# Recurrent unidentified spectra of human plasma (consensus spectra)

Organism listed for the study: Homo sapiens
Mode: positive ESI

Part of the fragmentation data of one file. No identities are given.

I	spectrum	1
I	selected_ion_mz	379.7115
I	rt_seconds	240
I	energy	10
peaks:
86.0965,41
157.1336,38
185.1284,162
186.1320,12
314.1710,27
319.0112,6
370.7060,9
379.7113,999

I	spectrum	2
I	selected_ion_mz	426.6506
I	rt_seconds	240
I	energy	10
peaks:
385.3458,6
403.9820,5
426.6506,999

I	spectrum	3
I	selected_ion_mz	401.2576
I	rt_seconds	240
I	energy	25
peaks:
154.0862,206
155.0895,15
171.1127,42
172.0967,568
173.1003,37
197.1283,38
215.1389,66
245.1495,23
247.1651,24
263.1600,270
264.1631,26
270.1811,486
271.1844,15
279.1863,20
307.1988,29
315.7127,329
316.2143,83
316.7159,15
328.7202,57
342.2022,107
343.2055,15
365.3203,18
369.2498,36
383.3309,46
386.2761,15
392.2524,52
392.7524,29
401.2577,999

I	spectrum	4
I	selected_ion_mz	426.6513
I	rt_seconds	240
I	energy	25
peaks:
80.9461,46
82.9431,16
110.0697,50
120.0792,17
127.0486,14
129.1007,15
159.0903,268
160.0938,24
172.0955,14
188.0694,20
195.0866,20
205.0963,43
231.1231,13
232.9279,11
260.1022,14
262.1177,62
296.0944,64
334.1123,42
369.1370,214
370.1396,13
377.1452,27
390.1428,21
409.1319,34
415.0924,95
416.0959,12
418.1435,101
420.1989,43
426.6507,999

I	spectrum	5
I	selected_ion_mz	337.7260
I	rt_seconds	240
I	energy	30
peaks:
58.0652,110
101.0598,28
102.0914,668
103.0947,28
111.0441,26
145.1335,28
153.1023,41
154.0863,458
155.0896,34
162.1601,31
171.1129,115
171.1310,116
172.0969,198
189.1234,21
194.1340,20
196.1445,28
197.1286,202
212.1338,46
214.1552,23
215.1391,216
240.1708,71
256.1838,206
265.1891,999
266.1919,36
270.1814,27
297.2286,75
315.2392,72
333.2500,20

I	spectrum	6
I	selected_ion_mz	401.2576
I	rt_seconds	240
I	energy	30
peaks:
118.0861,36
154.0862,695
155.0896,51
171.1127,82
172.0968,995
173.1002,74
173.1283,30
184.1206,29
185.1284,34
196.1445,40
197.1284,107
214.1551,38
215.1389,96
245.1498,35
247.1652,32
261.1759,47
263.1600,305
270.1812,999
271.1844,40
307.1991,55
315.7127,277
316.2146,91
328.7205,65
342.2023,82
367.2342,43
383.3309,48
386.2763,69
401.2580,277

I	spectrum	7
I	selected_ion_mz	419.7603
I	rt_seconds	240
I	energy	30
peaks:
110.0964,131
118.0863,83
135.1127,37
149.0235,40
154.0862,999
155.0895,77
172.0968,186
197.1285,528
198.1322,46
215.1390,937
216.1425,83
228.1230,155
245.1496,46
246.1336,813
247.1371,81
270.1813,150
288.1918,446
289.1949,46
300.8347,55
306.2024,242
310.2047,33
318.8452,30
325.7019,39
337.1970,213
361.2447,38
379.2551,260
380.2601,40
419.7603,72

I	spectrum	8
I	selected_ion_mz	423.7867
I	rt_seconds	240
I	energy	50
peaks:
58.0651,110
82.0651,27
102.0914,159
110.0600,25
110.0964,62
118.0863,54
126.0914,38
153.1023,34
154.0862,999
155.0895,74
171.1128,41
172.0969,59
184.1206,27
186.1363,35
196.1445,79
197.1284,231
198.1318,23
214.1550,28
215.1389,87
388.2919,35

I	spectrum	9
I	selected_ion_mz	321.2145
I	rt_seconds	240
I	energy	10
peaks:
102.0913,6
154.0862,7
172.0969,45
193.1255,7
258.8433,28
259.1776,7
279.9110,9
300.8635,37
301.1978,21
314.8686,10
315.2112,114
315.8783,12
321.2147,999

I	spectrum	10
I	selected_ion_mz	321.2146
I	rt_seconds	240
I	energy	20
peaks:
62.0601,54
102.0914,244
154.0862,451
155.0895,35
171.1130,61
172.0968,999
173.1001,77
184.1206,84
193.1260,32
197.1283,75
210.1514,32
214.1550,45
215.1392,38
230.1442,49
256.1833,79
256.8949,30
258.8434,613
259.1777,144
263.1600,136
270.1812,29
288.1916,73
289.1985,31
300.8633,58
301.1980,30
301.7152,200
302.2177,54
315.2113,129
321.2149,174

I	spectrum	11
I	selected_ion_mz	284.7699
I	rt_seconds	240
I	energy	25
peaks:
70.0278,216
74.0227,44
80.9469,66
89.0588,71
110.0705,111
129.1015,61
130.0644,999
131.0677,75
132.0801,71
133.0853,47
159.0911,271
170.0596,101
188.0701,402
189.0738,41
190.0735,44
216.1128,46
219.8753,74
220.9056,210
231.1238,78
233.8992,46
238.9163,87
246.0397,50
247.0950,89
260.1029,285
260.9334,80
261.0415,55
261.8958,49
276.0966,76

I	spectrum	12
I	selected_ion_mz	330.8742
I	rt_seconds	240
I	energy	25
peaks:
95.0856,27
154.0863,587
155.0897,46
172.0968,999
173.1004,76
197.1286,156
221.1391,21
230.1442,27
245.1496,76
263.1601,110
270.1812,139
279.1864,123
279.6883,31
288.1918,170
313.2737,51
324.7178,60
325.2202,24

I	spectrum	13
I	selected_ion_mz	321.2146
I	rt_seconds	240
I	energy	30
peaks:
58.0651,85
62.0600,36
102.0914,389
110.0963,36
118.0861,39
126.0912,25
153.1020,37
154.0862,999
155.0894,88
171.1127,57
172.0968,915
173.1001,65
184.1206,76
196.1444,96
197.1284,268
198.1319,27
210.1513,25
214.1551,61
215.1389,39
226.1548,62
256.1836,184
256.8953,42
263.1601,90
270.1808,67
288.1916,70
297.2286,27
301.7154,131
302.2166,29

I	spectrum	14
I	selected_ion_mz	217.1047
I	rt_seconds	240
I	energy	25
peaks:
72.0808,6
136.0757,13
198.1125,7
200.1282,9
217.1047,999

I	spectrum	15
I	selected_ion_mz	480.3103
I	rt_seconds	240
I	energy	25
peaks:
154.0862,145
155.0893,14
172.0967,366
173.1001,30
192.0784,64
193.0817,17
194.0756,30
197.1284,144
198.1318,13
214.1544,12
215.1390,451
216.1425,46
288.1918,26
373.2443,15
385.2455,15
386.2525,38
394.7661,56
395.2666,16
421.7700,13
434.7794,43
435.2816,14
458.2975,10
471.3045,60
471.8041,25
480.3105,999

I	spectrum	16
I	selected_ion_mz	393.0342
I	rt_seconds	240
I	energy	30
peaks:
62.9818,84
98.9754,76
116.9858,90
134.9965,87
143.0014,63
149.0234,87
150.0266,52
156.9871,282
158.9964,313
161.0121,303
168.9806,56
177.0070,318
179.0225,120
185.0121,232
186.9913,514
203.0226,680
205.0018,857
218.9875,152
221.0333,90
223.0125,80
229.0018,999
230.0051,51
230.9812,67
236.9723,58
247.0124,779
254.9809,185
272.9915,151
393.0343,47

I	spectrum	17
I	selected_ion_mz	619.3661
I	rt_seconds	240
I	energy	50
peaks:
82.0650,25
110.0599,21
110.0964,39
118.0862,22
126.0913,20
144.0655,41
154.0862,999
155.0895,35
161.0921,20
197.1284,107
215.1388,76
296.1603,58
314.1712,51

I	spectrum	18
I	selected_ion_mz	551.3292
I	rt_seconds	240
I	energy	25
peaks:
154.0862,68
172.0967,39
197.1282,42
215.1390,610
216.1423,44
246.1335,50
289.1757,58
306.2020,170
337.1969,152
386.2284,999
387.2320,109
551.3283,198

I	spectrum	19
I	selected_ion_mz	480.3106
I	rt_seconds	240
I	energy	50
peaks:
82.0651,24
110.0600,28
110.0964,105
118.0862,30
126.0912,36
153.1021,24
154.0861,999
155.0894,65
171.1127,41
172.0967,223
192.0785,62
194.0756,28
196.1444,43
197.1284,413
198.1319,35
215.1388,117
270.1811,53
288.1918,36

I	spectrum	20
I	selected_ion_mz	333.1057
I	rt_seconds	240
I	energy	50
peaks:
55.0542,93
56.9649,999
62.9817,90
67.0542,97
69.0697,92
70.0652,201
81.0699,133
84.0806,91
84.9597,263
86.0965,385
93.0697,120
95.0855,112
98.9865,95
113.0234,148
116.9860,125
116.9970,164
134.9966,117
135.0077,320
143.0014,94
158.9963,135
161.0121,326
179.0224,103
186.9912,173
192.9106,145
205.0020,156
208.0052,154
210.9211,107
219.9047,158

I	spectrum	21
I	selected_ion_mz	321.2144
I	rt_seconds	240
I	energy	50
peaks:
55.0542,35
58.0652,107
62.0601,24
82.0652,96
83.0492,28
84.0808,23
99.0679,28
100.0757,33
102.0914,263
110.0600,75
110.0965,105
118.0863,52
126.0913,82
136.0755,30
153.1021,66
154.0861,999
155.0895,82
171.1127,43
172.0968,161
196.1445,106
197.1284,275
198.1321,23
270.1812,21

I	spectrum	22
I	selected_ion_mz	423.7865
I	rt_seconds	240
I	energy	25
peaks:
102.0911,14
154.0861,101
172.0967,43
197.1284,76
215.1390,562
216.1425,47
271.1889,164
306.2023,244
307.2054,28
316.7206,71
317.2219,19
329.7290,14
423.7865,999

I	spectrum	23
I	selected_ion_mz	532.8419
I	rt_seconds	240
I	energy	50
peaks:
60.0444,74
70.0287,39
83.0603,39
84.0445,255
88.0394,148
98.0236,39
102.0550,226
110.0713,999
110.0962,33
111.0746,36
136.0868,62
154.0498,45
154.0862,435
157.0606,51
171.0765,35
171.1130,43
172.0604,37
172.0967,146
181.0608,202
183.0767,33
189.0871,43
197.1284,183
199.0713,84
215.1392,99
217.0819,226
225.0985,47
245.0772,47
270.1820,43

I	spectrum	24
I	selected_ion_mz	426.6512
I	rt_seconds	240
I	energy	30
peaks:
80.9462,164
82.9430,61
86.0947,51
110.0697,275
120.0791,66
129.1007,72
130.0634,72
154.0849,67
159.0903,999
160.0938,69
172.0958,48
188.0694,109
195.0867,72
205.0962,126
231.1234,105
260.1022,169
262.1181,98
296.0945,217
334.1121,82
336.8038,67
360.1330,64
369.1372,516
390.1429,47
409.1333,56
415.0924,244
418.1425,96
420.2001,78
426.6506,471

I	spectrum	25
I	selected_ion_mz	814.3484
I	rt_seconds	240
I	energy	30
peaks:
110.0678,603
129.0988,270
156.0734,193
184.0702,103
205.0941,89
231.1211,737
253.0903,230
283.1375,145
301.1481,119
305.1694,80
310.1121,126
328.1226,57
377.1431,116
402.1864,67
403.1694,105
420.1968,999
421.2027,79
438.2075,269
456.2178,178
496.1920,282
514.2026,874
515.2058,91
535.2236,59
553.2350,257
610.2561,90
699.3194,89
796.3361,77
814.3472,268

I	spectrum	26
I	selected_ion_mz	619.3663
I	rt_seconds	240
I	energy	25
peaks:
154.0860,98
215.1390,490
216.1428,29
264.2687,55
306.2022,543
307.2060,41
314.1710,999
315.1741,85
405.2342,852
406.2374,67
600.6073,44
619.3655,417

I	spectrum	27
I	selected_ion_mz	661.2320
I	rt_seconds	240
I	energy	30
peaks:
56.0498,135
101.0712,57
136.0759,99
165.0695,542
166.0534,999
195.0763,42
212.1030,141
224.0666,68
234.0877,51
252.0980,45
258.0905,45
259.0748,196
265.1184,50
269.1247,136
276.1013,614
315.1120,42
316.0961,51
329.1164,257
333.1227,474
359.1345,96
386.1379,119
404.1918,43
432.1874,41
433.1538,53
468.1911,148
496.1853,95
524.1793,43
562.1960,50

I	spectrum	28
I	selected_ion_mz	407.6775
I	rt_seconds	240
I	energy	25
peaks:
70.0285,297
88.0391,88
110.0709,162
127.0498,142
129.1021,273
130.0648,152
145.0607,121
159.0915,999
160.0949,99
175.0711,184
188.0706,878
205.0971,465
216.1133,86
231.0840,138
231.1241,187
234.1446,121
244.1078,68
253.0929,78
262.1186,320
328.1249,83
341.1594,115
350.1640,495
350.6656,197
384.6749,121
398.6714,314
399.1652,232
399.6660,85
407.6775,567

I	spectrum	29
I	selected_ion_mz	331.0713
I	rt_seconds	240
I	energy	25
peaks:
143.9869,137
152.0708,77
153.0741,27
161.9975,60
165.9559,24
180.0081,247
189.9925,23
198.0339,999
199.0371,60
208.0030,306
216.0445,119
226.0136,25
231.8994,34
234.0551,427
235.0578,27
235.8709,22
236.8782,65
244.0394,573
245.0425,47
248.8784,22
249.9097,69
254.8887,92
261.8867,31
262.0501,245
285.8533,36
308.8084,67
308.8692,89
308.9003,80

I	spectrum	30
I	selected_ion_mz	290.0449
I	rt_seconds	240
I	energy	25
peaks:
91.9557,22
115.9921,23
131.9743,23
134.0601,45
143.9869,609
146.0602,26
147.9454,76
157.9660,27
161.9975,161
164.9482,43
165.9561,100
180.0081,431
189.9923,28
191.0592,22
198.0339,999
199.0370,54
206.9980,46
208.0030,351
216.0445,94
220.8837,25
225.0084,147
226.0135,23
226.8943,29
234.0551,79
244.0393,110
246.8074,22
248.9019,56
267.8969,35
